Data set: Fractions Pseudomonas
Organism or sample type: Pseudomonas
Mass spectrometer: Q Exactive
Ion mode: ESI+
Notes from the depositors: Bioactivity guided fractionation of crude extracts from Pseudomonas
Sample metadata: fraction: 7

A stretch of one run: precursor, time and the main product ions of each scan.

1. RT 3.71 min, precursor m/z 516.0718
447.893 29
355.066 29
337.050 534
221.075 216
190.032 210
175.087 418
160.025 269
158.009 644
126.037 999
116.983 32
80.022 24
75.913 28

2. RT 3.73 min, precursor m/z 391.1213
391.120 999
373.109 72
368.039 119
367.036 19
350.028 71
349.024 9
345.119 7
322.032 10
317.084 17
303.068 10
291.068 20
290.060 300
283.121 7
149.023 54

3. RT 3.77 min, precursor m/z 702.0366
378.986 324
377.979 142
333.988 843
325.067 655
320.998 128
307.019 156
289.009 999
247.090 876
223.012 238
219.059 197
190.032 336
146.027 729
128.053 217
102.037 283

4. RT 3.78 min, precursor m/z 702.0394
378.986 323
377.978 143
333.989 779
325.067 602
307.019 148
289.009 999
247.090 832
223.012 221
219.059 186
191.040 132
190.032 304
146.027 702
128.053 205
102.037 268

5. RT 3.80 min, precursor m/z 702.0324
378.986 287
377.979 151
333.989 822
325.067 606
320.999 129
307.019 151
289.009 999
247.090 835
223.012 204
219.058 183
190.032 298
146.027 699
128.053 198
102.037 243

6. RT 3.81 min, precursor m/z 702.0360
378.986 313
377.978 142
333.989 802
325.067 676
320.998 130
307.019 160
289.008 999
247.090 872
223.012 230
219.058 177
190.032 326
146.027 720
128.053 206
102.037 275

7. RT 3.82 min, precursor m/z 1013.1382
689.080 744
673.080 141
671.068 416
383.030 691
367.036 999
365.022 261
363.013 77
349.025 681
341.063 204
325.067 312
321.029 115
172.042 243
128.053 454
100.021 224

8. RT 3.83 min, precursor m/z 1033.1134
838.406 27
709.056 506
574.017 22
494.865 21
403.007 539
384.996 999
352.017 137
351.009 77
347.050 245
339.008 32
246.002 42

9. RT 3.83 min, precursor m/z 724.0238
622.972 78
433.948 122
400.968 999
399.962 29
367.989 22
190.033 23
168.009 172
124.019 35
102.037 35

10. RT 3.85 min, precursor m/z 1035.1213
711.061 999
709.049 68
667.072 71
610.015 227
405.003 86
403.007 110
386.991 100
384.996 481
347.048 73
180.125 58
168.009 58
128.053 115
94.065 102
91.915 73

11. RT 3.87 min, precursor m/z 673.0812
673.086 310
538.052 81
367.036 999
349.023 577
347.049 167
325.067 220
321.028 106
303.035 48
289.058 59
190.032 49
172.042 82
128.053 178
100.022 37
94.065 43

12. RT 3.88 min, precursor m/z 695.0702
695.066 518
617.094 209
594.019 999
561.122 67
490.044 132
474.998 175
371.032 392
370.033 125
369.032 454
367.035 69
349.024 43
235.085 97
168.009 113
148.964 115
